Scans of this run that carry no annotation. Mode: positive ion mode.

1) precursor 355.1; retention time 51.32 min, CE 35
m/e  relative abundance
355.0  3
339.1  3
338.1  3
337.0  27
336.4  9
335.0  4
327.1  3
319.5  2
318.7  2
314.0  4
312.8  1
312.0  1
311.0  5
308.9  3
304.9  1
298.9  1
297.0  1
296.0  1
295.0  1
291.1  2
285.0  18
284.3  2
269.1  2
267.0  100
261.0  3

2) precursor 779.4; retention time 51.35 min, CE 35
m/e  relative abundance
762.5  86
761.4  100
760.7  58
759.3  7
758.5  18
751.3  35
744.4  26
743.5  13
742.8  11
741.1  8
734.4  28
732.9  11
732.1  6
720.0  20
707.5  5
685.8  8
684.7  7
681.0  6
666.3  39
664.5  52
658.1  11
648.3  7
647.3  15
646.3  6
642.9  10
627.4  6
609.1  7
601.5  17
591.4  11
551.4  27
550.5  5
534.4  11
533.6  5
514.4  10
480.3  24
437.1  11

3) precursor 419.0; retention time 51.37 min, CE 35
m/e  relative abundance
418.9  8
416.3  3
403.1  6
402.5  4
401.1  100
400.2  41
398.8  15
391.9  2
391.1  5
389.1  2
382.9  7
378.0  4
377.1  4
376.2  4
375.1  10
374.2  4
373.2  3
363.3  7
359.5  3
358.5  3
354.3  2
347.4  3
338.7  2
334.3  3
332.9  4
331.1  3
330.1  4
329.0  4
325.1  7
324.4  5
317.2  2
306.5  2
304.8  5
293.1  3
283.0  4
206.2  2

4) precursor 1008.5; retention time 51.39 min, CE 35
m/e  relative abundance
994.2  11
991.9  26
990.6  53
989.7  97
984.8  10
980.2  12
976.7  16
976.1  21
972.7  29
971.6  86
965.8  10
964.9  9
962.0  19
959.8  10
955.7  19
954.4  9
951.3  100
949.0  14
945.7  8
944.5  8
943.6  19
933.8  12
932.6  75
914.5  19
894.0  47
872.9  9
871.4  8
845.7  15
844.8  8
837.1  35
836.5  57
828.1  17
780.3  9
758.6  18
680.6  8
658.4  13

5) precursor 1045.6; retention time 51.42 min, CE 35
m/e  relative abundance
1028.8  22
1027.5  100
1026.8  56
1022.1  9
1015.7  32
1010.6  14
1009.6  24
1008.8  23
1007.6  9
1005.6  10
1001.8  10
1000.9  19
998.8  17
992.1  8
985.8  17
983.6  12
980.9  10
975.6  10
970.9  17
969.1  11
959.9  8
955.7  8
950.7  10
944.4  16
932.7  10
926.7  9
909.0  11
892.4  8
883.8  13
801.5  12
758.6  11
741.5  16
698.6  14
652.9  11
627.2  10
539.2  9

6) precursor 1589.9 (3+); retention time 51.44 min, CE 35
m/e  relative abundance
1872.8  74
1837.1  49
1812.6  100
1769.1  16
1712.1  73
1702.5  66
1571.8  30
1571.0  37
1569.3  43
1561.1  27
1547.7  13
1543.5  28
1533.3  13
1524.5  38
1512.8  11
1499.0  22
1443.8  13
1442.1  55
1435.4  21
1434.5  11
1430.9  16
1386.6  7
1326.7  25
1055.2  44
965.6  18
929.6  18
891.6  18
791.8  23
742.5  15
695.5  10

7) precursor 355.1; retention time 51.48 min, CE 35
m/e  relative abundance
354.8  3
339.2  4
338.4  3
337.0  32
336.2  9
334.9  6
327.1  3
325.3  1
319.2  1
318.5  2
313.9  2
311.0  4
296.2  1
291.2  1
285.1  11
284.4  3
269.2  2
266.9  100
261.0  2
208.1  1

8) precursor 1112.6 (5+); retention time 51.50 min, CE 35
m/e  relative abundance
1438.4  27
1437.6  49
1375.4  22
1343.6  28
1338.0  22
1296.4  21
1288.5  21
1283.5  23
1282.4  21
1281.7  70
1253.3  46
1248.9  25
1246.1  20
1225.0  100
1220.7  52
1201.4  48
1196.3  33
1190.3  21
1171.7  25
1171.0  27
1143.0  26
1096.5  29
1095.6  23
1094.3  31
1065.7  35
1053.3  66
1049.8  50
1045.7  36
998.9  23
967.2  22
966.5  22
958.9  80
953.0  37
951.3  38
932.4  26
836.6  32

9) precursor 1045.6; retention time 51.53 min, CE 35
m/e  relative abundance
1029.9  38
1028.6  15
1027.8  79
1027.2  100
1026.5  20
1025.9  9
1022.1  8
1018.9  8
1016.4  9
1015.6  29
1009.9  18
1009.0  35
1001.6  18
1000.7  13
998.8  26
997.7  9
996.8  8
996.1  8
991.7  20
982.4  9
979.6  10
973.3  9
951.4  15
941.2  9
931.8  8
930.9  20
868.2  10
857.3  9
845.5  11
816.9  8
758.5  19
741.1  8
704.6  11
702.4  11
652.4  8
472.5  9

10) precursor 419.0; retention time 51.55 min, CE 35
m/e  relative abundance
418.8  10
403.1  11
402.0  8
401.0  100
400.2  36
399.0  7
398.3  5
391.2  6
390.2  2
383.0  5
382.2  3
381.1  3
378.9  2
377.9  6
377.2  3
375.1  10
374.2  7
373.1  3
372.0  3
362.2  2
360.1  5
359.0  3
358.3  4
357.0  3
343.8  2
334.8  3
333.0  4
330.2  6
329.0  4
325.0  14
319.3  2
304.9  3
303.2  2
299.0  4
283.0  2
206.4  2

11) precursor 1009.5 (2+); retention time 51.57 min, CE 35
m/e  relative abundance
1314.8  37
1258.7  15
1204.0  28
1202.9  35
1201.8  31
1085.6  16
1084.8  31
1046.5  37
1045.5  30
999.6  20
992.6  23
991.5  48
990.8  41
977.6  30
973.7  16
972.8  68
971.8  46
970.9  29
963.1  17
951.9  84
951.0  100
943.0  18
942.2  14
933.6  45
932.6  61
932.0  14
914.8  20
894.6  32
872.7  20
856.7  16
845.3  31
837.3  81
836.6  33
829.1  23
758.2  31
714.8  26

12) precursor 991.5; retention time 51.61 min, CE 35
m/e  relative abundance
974.5  90
973.4  100
972.6  36
970.9  8
969.0  12
963.6  35
963.0  12
956.6  12
955.7  8
954.9  8
953.3  8
947.2  8
946.3  13
945.0  11
934.8  10
931.5  7
929.1  11
925.2  6
917.7  9
913.7  7
905.9  10
901.3  8
892.4  24
878.8  21
878.2  54
876.8  34
862.6  9
860.6  12
854.5  17
805.5  18
779.5  10
777.4  10
762.7  8
664.2  8
648.5  8
551.3  15

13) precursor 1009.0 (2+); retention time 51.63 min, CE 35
m/e  relative abundance
1203.0  19
1201.7  32
1172.6  26
1085.7  21
1084.7  17
1046.7  28
1045.6  67
991.5  100
990.4  94
988.2  22
977.0  32
973.6  22
972.6  40
971.7  29
970.8  42
954.9  19
952.1  18
951.4  86
950.8  50
943.7  20
933.3  25
932.5  54
919.5  17
900.6  16
899.0  17
894.8  34
894.1  20
845.5  30
837.8  35
836.8  85
828.2  22
813.5  21
758.5  28
714.5  24
658.3  17
601.5  29

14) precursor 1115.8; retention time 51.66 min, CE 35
m/e  relative abundance
1105.2  13
1104.5  21
1103.4  100
1101.6  20
1100.2  66
1099.2  19
1098.3  45
1097.2  24
1094.7  12
1093.7  31
1090.2  13
1084.9  21
1080.2  18
1079.2  15
1075.5  18
1070.1  12
1067.1  14
1056.3  12
1051.0  12
1045.5  17
1043.2  14
1035.7  24
1017.5  11
1009.8  14
1002.4  13
994.7  12
966.9  19
965.2  11
958.8  18
951.5  15
932.3  12
881.6  10
878.6  10
758.6  15
741.3  10
715.2  12

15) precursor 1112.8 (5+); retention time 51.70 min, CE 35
m/e  relative abundance
1438.9  22
1438.1  71
1429.5  20
1344.4  25
1334.5  30
1289.7  31
1288.0  23
1281.8  74
1265.6  22
1254.0  24
1253.1  32
1225.8  37
1225.0  100
1220.1  19
1213.9  18
1201.9  24
1196.7  51
1195.9  51
1192.4  25
1171.5  64
1167.6  25
1143.2  25
1094.7  49
1092.5  29
1090.1  20
1065.4  19
1053.4  38
1050.0  23
1045.6  35
1008.9  27
998.8  30
959.0  42
947.3  23
933.6  19
878.4  29
837.1  25

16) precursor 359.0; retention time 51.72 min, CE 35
m/e  relative abundance
359.0  7
342.1  13
341.1  100
340.5  36
339.0  14
331.1  8
330.2  3
329.1  5
328.1  2
327.0  6
322.9  7
318.8  3
317.6  9
315.2  9
314.1  5
313.3  5
312.4  9
310.7  4
304.8  4
303.0  2
300.9  4
299.2  2
288.0  3
287.2  3
285.2  2
274.1  2
271.1  4
270.1  7
269.0  10
267.4  3
265.0  5
245.9  2
244.8  5
240.5  3
213.0  2
212.1  6

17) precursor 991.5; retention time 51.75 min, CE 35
m/e  relative abundance
974.6  100
973.6  98
972.8  52
971.9  16
970.7  19
963.6  80
956.4  12
955.5  15
953.3  20
946.8  18
946.0  14
945.0  15
942.6  14
931.5  16
919.0  11
892.6  35
878.5  79
877.7  20
876.8  25
863.0  11
861.6  16
860.5  12
859.7  14
854.7  28
846.1  11
842.8  15
832.9  11
779.4  12
777.4  21
761.5  13
760.8  17
692.5  14
687.9  11
664.6  15
647.3  15
551.3  18

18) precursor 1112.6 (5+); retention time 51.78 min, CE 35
m/e  relative abundance
1438.3  26
1437.5  62
1343.5  47
1335.5  29
1282.1  60
1275.1  26
1259.0  48
1253.8  29
1253.2  52
1251.3  32
1225.6  45
1224.8  82
1221.0  64
1220.3  27
1201.8  66
1196.9  61
1191.7  41
1171.5  99
1167.3  32
1157.6  27
1139.2  33
1100.0  31
1094.7  59
1094.1  31
1073.9  31
1053.3  100
1046.6  29
1045.6  73
1023.8  29
1009.4  25
998.5  31
959.1  71
951.4  66
947.3  32
932.6  27
845.6  28

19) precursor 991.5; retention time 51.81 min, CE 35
m/e  relative abundance
978.0  12
976.0  8
974.6  60
973.6  100
972.9  91
970.9  18
963.6  49
954.8  35
953.0  17
951.0  9
947.4  9
946.5  36
944.9  21
931.6  11
927.8  10
892.6  26
891.2  8
878.6  66
877.2  36
876.5  16
862.7  8
860.6  19
855.5  11
854.7  15
850.4  10
829.3  9
805.6  14
779.6  8
777.8  10
777.1  9
765.4  10
761.0  13
692.3  14
666.6  8
593.2  7
550.0  9

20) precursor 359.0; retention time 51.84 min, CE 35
m/e  relative abundance
358.9  7
343.2  2
342.2  10
341.0  100
340.3  35
339.1  9
338.0  2
331.2  6
330.3  4
328.1  2
327.0  4
323.2  3
321.0  2
319.2  2
317.8  11
316.0  4
315.1  7
314.4  3
313.1  5
311.2  3
303.0  3
299.9  2
299.1  5
289.0  2
286.9  3
285.0  2
279.1  2
271.1  3
270.1  6
269.3  5
264.9  3
245.2  2
229.1  2
227.1  2
213.2  2
212.1  3

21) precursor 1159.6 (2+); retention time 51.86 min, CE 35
m/e  relative abundance
1885.0  19
1722.0  34
1720.7  85
1481.4  20
1423.5  24
1310.8  21
1226.5  23
1198.1  17
1159.7  17
1142.8  34
1141.9  77
1141.0  100
1140.1  18
1139.1  17
1135.5  42
1130.8  18
1125.3  24
1122.8  31
1116.1  21
1114.8  20
1113.4  33
1112.7  37
1111.5  17
1102.1  33
1097.5  23
1093.0  66
1084.3  36
1044.3  22
1043.1  30
1026.9  17
1023.6  19
1021.0  19
1007.3  43
938.7  17
894.6  24
597.4  41

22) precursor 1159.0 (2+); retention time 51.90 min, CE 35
m/e  relative abundance
1720.4  15
1616.5  24
1584.8  13
1479.9  20
1430.1  13
1409.9  35
1282.2  14
1253.7  22
1228.7  16
1179.8  17
1144.6  16
1143.8  23
1141.6  26
1140.5  100
1138.7  20
1136.0  31
1132.2  60
1122.4  22
1120.3  18
1118.6  17
1114.5  19
1112.8  36
1106.6  24
1100.2  40
1083.4  34
1078.1  18
1070.5  16
1045.8  19
1044.7  26
1022.3  30
1016.0  17
979.6  14
897.2  17
769.5  16
428.5  22
326.3  13

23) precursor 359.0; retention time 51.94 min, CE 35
m/e  relative abundance
358.7  15
343.0  3
342.1  12
341.1  100
340.4  32
339.2  3
338.5  2
331.0  9
330.2  4
329.3  3
327.1  5
323.1  4
322.5  5
320.9  4
319.0  3
317.8  7
317.0  2
315.4  6
314.6  5
313.3  4
305.3  2
302.0  2
300.0  3
298.9  4
295.1  2
288.1  2
279.2  3
271.0  6
269.9  10
268.9  5
268.1  5
266.8  2
264.9  4
227.2  3
212.2  5
186.6  2

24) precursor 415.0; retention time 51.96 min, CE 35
m/e  relative abundance
415.0  8
399.0  3
398.0  7
397.0  74
396.3  39
395.3  6
394.5  5
387.2  8
386.1  7
385.0  2
383.2  3
379.1  11
378.5  3
377.7  3
373.9  8
371.2  6
370.1  4
369.2  9
359.1  3
357.0  3
355.1  4
351.7  3
344.9  9
344.2  5
343.3  3
342.1  3
328.8  5
327.1  100
321.2  6
303.2  2
302.1  2
301.0  6
300.1  3
287.2  2
280.0  3
187.2  3

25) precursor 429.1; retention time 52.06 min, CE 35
m/e  relative abundance
428.7  15
413.2  3
412.1  21
411.1  97
410.4  58
408.9  10
402.1  3
401.3  9
400.2  3
393.0  15
392.1  5
390.9  6
387.7  12
386.0  6
384.8  23
383.3  5
382.7  8
374.8  7
373.1  4
371.1  3
370.1  4
369.1  4
366.1  3
358.7  9
358.1  10
357.0  5
356.3  4
355.0  3
341.1  100
335.3  10
334.7  10
333.0  4
316.0  4
315.0  7
310.6  3
292.8  3

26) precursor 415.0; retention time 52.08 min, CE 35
m/e  relative abundance
415.0  12
399.0  6
397.2  79
396.3  40
395.1  8
394.4  3
387.3  7
386.2  4
384.9  5
379.1  7
376.9  6
373.7  9
371.1  8
370.2  6
369.2  5
367.9  4
359.1  3
357.2  3
355.9  4
352.2  4
351.1  3
350.3  3
345.0  8
344.3  5
343.2  2
330.2  3
327.0  100
325.6  3
320.8  12
315.2  3
312.6  3
305.1  2
301.2  9
300.5  6
283.0  3
227.2  3

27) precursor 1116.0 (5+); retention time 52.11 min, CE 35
m/e  relative abundance
1506.3  19
1446.3  20
1380.8  16
1356.9  16
1307.7  23
1285.7  24
1269.5  17
1267.3  21
1252.0  19
1240.8  17
1229.2  26
1200.6  25
1175.7  47
1104.1  20
1103.1  57
1099.3  100
1098.4  31
1097.5  36
1096.4  26
1095.6  17
1089.6  19
1085.6  34
1080.2  20
1078.6  18
1065.5  17
1054.2  28
1053.3  45
1051.5  26
1045.5  24
1009.1  16
964.0  21
958.9  18
951.4  17
932.6  24
845.7  27
758.6  20

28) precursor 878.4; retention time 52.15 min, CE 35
m/e  relative abundance
861.4  97
860.4  100
859.5  34
858.1  7
850.6  62
849.9  11
843.5  19
842.4  13
840.0  6
834.1  9
833.3  26
832.0  10
818.7  10
816.2  5
793.3  5
789.5  5
779.6  15
765.4  47
764.7  17
763.7  21
762.5  9
761.4  16
749.4  8
747.4  14
746.3  9
742.7  5
741.8  6
724.4  6
720.6  5
692.3  10
666.4  7
664.5  11
651.4  6
650.4  8
551.3  20
438.0  6

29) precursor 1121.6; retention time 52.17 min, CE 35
m/e  relative abundance
1107.3  11
1104.6  29
1103.6  89
1102.7  100
1100.6  13
1099.1  10
1093.4  21
1092.6  51
1085.7  11
1084.7  19
1083.2  14
1082.0  9
1076.0  9
1065.2  13
1048.6  9
1047.4  10
1041.3  9
1022.5  9
1020.8  10
1008.4  31
1007.3  61
990.6  14
989.6  11
987.3  9
984.9  11
975.6  11
973.7  11
962.5  9
961.6  11
887.7  16
878.6  20
860.4  10
821.5  9
779.5  10
761.7  12
666.5  9

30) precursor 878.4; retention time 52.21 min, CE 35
m/e  relative abundance
861.5  77
860.5  100
859.5  18
857.9  12
857.2  4
850.6  47
849.8  11
843.3  10
842.3  11
840.0  5
834.4  9
833.5  20
832.4  4
818.9  8
817.9  4
815.8  4
799.1  5
779.5  12
765.6  27
764.9  20
763.8  16
761.4  16
749.7  5
748.8  7
747.5  7
741.7  10
733.5  5
692.6  7
666.6  4
664.5  13
650.2  6
633.2  5
579.4  4
551.3  9
536.3  5
437.3  4

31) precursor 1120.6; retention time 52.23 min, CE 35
m/e  relative abundance
1103.7  94
1102.8  89
1101.9  100
1098.5  24
1092.5  26
1090.2  19
1089.5  17
1085.5  13
1084.3  20
1076.5  24
1075.3  14
1074.2  37
1071.0  13
1060.9  20
1058.5  12
1056.4  15
1044.6  15
1021.4  19
1011.0  16
1007.5  58
1005.6  17
1001.4  12
991.7  46
989.5  35
985.5  10
983.9  14
979.6  13
968.2  16
947.9  12
934.6  12
908.2  13
878.5  18
783.7  11
779.5  13
747.6  10
664.5  15

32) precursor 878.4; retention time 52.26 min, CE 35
m/e  relative abundance
861.5  95
860.4  100
859.6  44
858.1  16
850.4  62
843.4  9
842.3  16
841.5  5
839.9  5
834.6  5
833.6  20
833.0  5
832.2  12
831.5  8
818.5  8
816.5  4
803.6  5
779.6  10
765.4  41
763.8  23
761.5  13
748.3  7
747.5  7
746.8  6
692.4  8
666.4  5
664.6  8
663.8  6
651.3  6
650.3  6
634.8  6
633.4  8
579.5  6
551.3  6
533.5  7
480.2  7

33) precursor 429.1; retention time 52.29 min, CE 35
m/e  relative abundance
429.4  3
413.2  3
411.9  12
411.1  100
410.2  70
409.1  10
408.1  10
401.2  6
400.1  6
392.9  7
392.2  4
388.0  10
387.2  3
385.1  10
384.2  5
383.2  8
382.2  5
374.5  3
373.2  4
370.1  3
369.1  4
367.1  3
366.3  3
358.8  11
357.8  4
356.8  5
352.6  3
343.0  4
341.0  81
335.0  10
334.4  3
314.9  7
300.5  4
293.2  3
282.2  3
281.4  3

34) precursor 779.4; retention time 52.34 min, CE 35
m/e  relative abundance
762.7  49
761.8  71
760.8  100
758.9  20
751.3  31
744.3  8
743.4  16
742.7  20
741.1  9
734.7  18
733.9  14
732.9  17
722.0  5
720.8  7
719.7  11
716.4  8
715.5  5
707.4  6
694.4  7
684.9  10
675.3  5
666.3  27
665.2  17
664.5  49
647.4  17
646.6  8
642.8  11
636.6  7
619.9  5
593.6  8
591.3  5
551.6  15
550.8  8
534.3  9
480.3  13
436.9  5

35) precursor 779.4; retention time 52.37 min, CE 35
m/e  relative abundance
762.4  58
761.2  100
760.5  13
759.9  7
759.0  13
758.1  10
751.5  27
744.8  6
744.1  5
743.2  20
742.6  7
740.8  10
735.3  6
734.3  11
733.0  17
732.2  9
725.2  5
719.9  11
718.9  7
717.4  5
716.3  9
714.7  7
707.2  9
684.9  7
666.3  22
665.4  14
664.6  31
664.0  11
657.7  5
649.4  10
647.4  12
609.3  5
591.0  8
551.4  28
534.2  12
480.4  11

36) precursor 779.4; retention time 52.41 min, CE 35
m/e  relative abundance
762.3  59
761.0  100
759.1  8
758.4  7
751.5  20
744.4  10
743.2  21
742.6  8
740.8  9
735.0  5
734.3  14
733.2  6
732.6  7
720.0  10
719.3  6
716.4  4
685.0  8
666.3  27
665.2  17
664.4  20
663.8  7
658.0  5
648.7  7
647.5  5
646.2  6
643.1  7
642.4  4
636.4  6
609.2  4
601.6  4
592.5  5
551.3  19
534.3  7
514.5  6
480.2  9
437.1  4

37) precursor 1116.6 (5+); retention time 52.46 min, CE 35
m/e  relative abundance
1446.7  21
1413.9  20
1372.9  22
1365.5  25
1344.4  28
1342.5  18
1288.6  20
1286.0  19
1282.4  26
1266.9  18
1259.4  17
1228.9  31
1224.8  25
1220.6  17
1200.5  25
1184.4  28
1182.6  25
1176.2  27
1167.7  27
1103.6  100
1100.2  96
1099.5  73
1098.6  69
1097.6  68
1094.6  24
1094.0  21
1091.9  24
1088.5  21
1045.4  33
1044.3  20
1043.5  36
1001.8  20
951.4  22
896.3  20
845.7  31
837.9  17

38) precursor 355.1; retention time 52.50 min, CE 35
m/e  relative abundance
355.0  2
339.1  4
338.1  6
337.0  28
336.3  10
335.3  3
327.9  1
327.2  3
326.2  1
319.1  2
318.4  3
313.5  4
312.4  1
310.7  3
309.2  4
308.4  2
297.0  1
294.9  1
291.3  2
284.8  13
282.7  1
280.1  1
268.9  1
267.0  100
262.1  2
261.0  2
253.1  1
241.0  1

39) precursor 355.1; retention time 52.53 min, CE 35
m/e  relative abundance
354.9  3
339.1  5
338.0  3
337.0  30
336.3  9
335.1  5
327.3  2
326.3  2
325.3  1
319.2  2
318.3  2
317.0  1
314.0  5
313.2  1
311.1  4
310.0  1
309.2  3
298.3  1
297.1  1
296.1  1
295.4  2
291.3  2
284.8  14
269.2  2
267.0  100
263.1  1
261.0  3
258.9  1
241.1  2

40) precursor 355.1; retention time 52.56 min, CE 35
m/e  relative abundance
354.7  2
339.1  4
338.1  5
337.1  29
336.3  7
335.0  4
326.8  3
325.2  1
319.2  3
314.0  3
313.3  1
311.2  3
310.2  2
309.2  3
299.0  1
296.1  1
295.1  3
293.1  2
291.0  2
284.9  15
270.3  1
269.1  2
267.0  100
260.9  2
255.2  1

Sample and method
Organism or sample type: Homo sapiens
Mass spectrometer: Thermo LTQ XL
Preparation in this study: Sweat pooled, frozen, lyophilized; SDS-PAGE in 2 gels (175 ug peptides or 2 ug protein), slices excised, in-gel digested, reversed-phase nanoLC-MS/MS (Easy-Spray PepMap) on LTQ XL.
Study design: In-gel proteomic characterization of pooled exercise-induced sweat to deepen coverage of the sweat protein content. Pooled sweat was separated on two SDS-PAGE gels with different loading (peptide-based vs protein-based), and gel slices were analysed.
Treatment: exercise on treadmill
Fraction: gel slice 9
Material: sweat
Method: gel loaded with 175ug_Peptide
Study: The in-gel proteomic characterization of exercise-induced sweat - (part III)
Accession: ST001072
